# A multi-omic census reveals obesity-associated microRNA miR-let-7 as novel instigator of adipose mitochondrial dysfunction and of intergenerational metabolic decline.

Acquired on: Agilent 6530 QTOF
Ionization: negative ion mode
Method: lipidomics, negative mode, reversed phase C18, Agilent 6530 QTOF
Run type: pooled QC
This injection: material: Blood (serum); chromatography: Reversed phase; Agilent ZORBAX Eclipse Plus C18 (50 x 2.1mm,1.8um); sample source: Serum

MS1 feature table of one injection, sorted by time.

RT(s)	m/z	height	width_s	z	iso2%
416	121.032	1.1e3	8	-	-
416	265.148	1.8e3	40	-	-
417	256.237	1.1e3	12	-	-
417	358.997	9.3e2	13	-	-
417	1034.332	9.1e2	2	-	-
417	217.123	1.0e3	3	-	-
418	374.993	1.1e3	43	-	-
418	903.695	2.2e3	7	-	-
418	119.154	1.2e3	2	-	-
418	282.252	9.1e2	19	-	-
419	941.690	1.4e3	9	-	-
419	580.396	1.4e3	16	-	-
419	581.391	9.1e2	5	-	-
419	900.652	1.2e3	3	1	-
419	783.876	1.5e3	2	-	-
419	904.698	1.3e3	5	-	-
419	1173.758	1.6e3	6	1	-
419	305.215	1.1e3	4	-	-
419	59.098	1.1e3	56	-	-
419	1034.338	9.4e2	2	-	-
420	910.658	1.4e3	6	-	-
420	927.680	1.0e3	8	-	-
420	956.691	9.2e2	3	1	-
420	843.909	1.3e3	2	-	-
420	882.660	1.1e3	12	-	-
420	841.634	1.0e3	7	-	-
420	538.996	1.0e3	3	-	-
420	265.146	1.4e3	2	-	-
420	900.662	1.2e3	1	-	-
420	929.695	1.1e3	2	-	-
421	305.218	1.1e3	3	-	-
421	850.657	9.8e2	7	-	-
422	900.681	1.3e3	2	-	-
422	891.673	1.0e3	6	-	-
422	422.133	9.2e2	6	-	-
422	224.024	1.8e3	7	-	-
422	957.970	1.1e3	10	-	-
423	113.072	1.4e3	6	-	-
423	754.575	1.1e3	6	-	-
423	854.671	2.1e3	7	-	-
423	969.651	2.1e3	7	-	-
423	900.691	1.4e3	5	-	-
423	936.673	9.8e2	4	1	-
423	465.304	9.7e2	2	-	-
423	715.034	9.5e2	11	-	-
423	300.011	9.6e2	6	-	-
424	890.668	2.1e3	6	-	-
424	952.696	1.8e3	7	-	-
424	855.676	1.2e3	6	-	-
424	119.155	1.1e3	3	-	-
424	209.005	1.1e3	11	-	-
424	867.648	1.0e3	6	-	-
424	808.971	1.0e3	3	-	-
424	970.652	9.0e2	4	1	-
424	812.664	1.2e3	6	1	-
424	848.649	1.1e3	9	-	-
425	256.238	1.0e3	1	-	-
425	59.077	1.9e3	7	-	-
425	721.544	1.2e3	6	1	-
425	217.123	1.1e3	5	-	-
425	309.177	1.1e3	2	-	-
425	283.036	9.6e2	6	-	-
425	884.580	1.1e3	6	-	-
426	446.203	1.4e3	3	-	-
426	681.621	1.4e3	10	-	-
426	382.013	9.2e2	8	-	-
426	860.580	1.4e3	6	-	-
427	806.601	1.2e3	2	-	-
427	309.175	1.3e3	10	-	-
428	113.072	1.5e3	14	-	-
428	223.140	1.0e3	5	-	-
428	880.663	9.8e2	8	1	-
428	465.311	9.1e2	2	-	-
428	341.109	9.0e2	2	-	-
428	716.595	1.1e3	6	-	-
428	422.139	9.9e2	5	-	-
428	684.613	9.9e2	8	1	-
428	374.996	9.0e2	4	-	-
428	794.614	1.1e3	8	-	-
428	353.201	1.0e3	8	-	-
428	863.604	9.8e2	3	-	-
428	181.071	9.0e2	4	-	-
429	655.588	1.6e3	2	-	-
429	455.012	1.1e3	22	-	-
429	337.231	1.0e3	9	-	-
429	805.986	9.7e2	57	1	-
429	224.026	1.8e3	11	-	-
429	886.593	1.4e3	8	1	-
429	862.595	2.0e3	7	1	-
429	305.216	1.3e3	11	-	-
431	706.560	1.8e3	8	1	-
431	592.566	1.3e3	8	1	-
431	283.038	9.6e2	6	-	-
432	655.578	2.0e3	4	-	-
432	248.961	1.8e3	34	-	-
432	446.204	1.5e3	10	-	-
432	846.654	1.2e3	6	-	-
433	682.609	1.2e3	8	-	-
433	101.001	1.0e3	9	-	-
433	1178.782	1.0e3	7	-	-
433	784.669	9.7e2	2	1	-
434	218.007	2.0e3	33	-	-
434	209.005	1.3e3	15	-	-
434	374.991	1.0e3	6	-	-
434	421.157	1.4e3	29	-	-
434	710.627	1.1e3	10	-	-
434	621.007	1.0e3	4	-	-
434	305.212	1.2e3	2	-	-
434	499.172	1.1e3	20	-	-
434	538.996	1.0e3	4	-	-
435	806.604	1.5e3	12	-	-
435	456.995	1.2e3	23	-	-
435	341.112	1.1e3	29	-	-
435	291.198	1.1e3	3	-	-
435	682.595	1.2e3	8	-	-
436	282.251	9.3e2	18	-	-
436	572.430	9.0e2	5	-	-
436	655.567	2.2e3	8	-	-
436	269.090	9.4e2	3	-	-
436	422.137	1.0e3	4	-	-
436	829.699	9.4e2	2	-	-
437	256.237	1.2e3	13	-	-
437	341.107	9.6e2	3	-	-
437	618.581	2.0e3	6	1	-
437	708.615	1.5e3	6	1	-
437	305.216	1.2e3	13	-	-
437	657.558	9.0e2	6	-	-
437	807.609	1.1e3	6	-	-
437	844.656	1.1e3	2	-	-
438	300.010	1.1e3	20	-	-
438	656.560	2.2e3	7	-	-
438	1037.711	1.3e3	8	-	-
438	283.035	1.1e3	9	-	-
438	465.306	1.1e3	16	-	-
439	217.123	1.4e3	7	-	-
439	956.704	2.0e3	7	1	-
439	59.077	2.0e3	13	-	-
439	833.646	1.8e3	7	-	-
439	697.545	1.1e3	6	1	-
439	446.203	1.6e3	40	1	-
439	887.700	9.6e2	8	-	-
439	830.695	1.1e3	6	-	-
439	179.057	9.8e2	17	-	-
440	101.004	1.1e3	2	-	-
440	859.672	2.0e3	7	1	33
440	886.696	1.4e3	7	-	-
440	400.145	1.3e3	8	-	-
440	834.645	1.8e3	8	1	22
440	798.672	1.8e3	7	1	-
440	422.140	1.1e3	6	-	-
440	864.662	1.1e3	9	-	-
440	224.024	1.5e3	3	-	-
440	888.706	9.6e2	7	-	-
441	233.030	9.4e2	17	-	-
441	956.974	9.2e2	33	-	-
441	942.689	9.2e2	7	-	-
441	113.072	1.3e3	13	-	-
441	489.279	9.8e2	5	1	-
441	256.238	9.7e2	3	-	-
441	374.994	1.3e3	10	-	-
441	916.709	9.3e2	7	1	-
442	101.000	1.2e3	4	-	-
442	782.623	9.3e2	2	-	-
443	265.148	1.8e3	37	-	-
443	389.289	9.1e2	3	-	-
443	530.466	1.0e3	15	-	-
444	826.675	2.1e3	6	1	-
444	223.140	1.1e3	9	-	-
444	160.976	1.0e3	19	-	-
444	291.200	9.9e2	12	-	-
444	737.590	9.1e2	7	-	-
444	374.994	1.3e3	14	-	-
445	340.124	9.2e2	18	-	-
445	422.133	1.2e3	12	-	-
445	657.566	9.8e2	7	-	-
446	305.220	9.4e2	4	-	-
446	655.573	1.7e3	8	-	-
447	422.142	1.1e3	2	-	-
447	694.634	2.2e3	8	1	-
447	358.997	1.0e3	8	-	-
447	279.231	1.3e3	2	-	-
448	728.639	1.5e3	5	1	-
448	400.147	1.5e3	10	-	-
448	798.593	1.1e3	6	1	-
448	640.612	9.1e2	6	-	-
448	276.992	1.7e3	73	-	-
448	669.618	1.2e3	4	-	-
449	675.588	2.1e3	6	-	-
449	759.611	1.5e3	4	-	-
449	1034.344	9.9e2	2	-	-
449	708.602	1.3e3	6	-	-
449	300.008	1.0e3	2	-	-
450	644.592	1.6e3	4	-	-
450	707.598	1.6e3	7	-	-
450	464.016	9.8e2	4	-	-
450	682.580	1.7e3	10	1	-
450	723.563	1.3e3	5	-	-
450	217.123	1.2e3	2	-	-
450	376.099	1.1e3	11	-	-
451	421.154	1.2e3	4	-	-
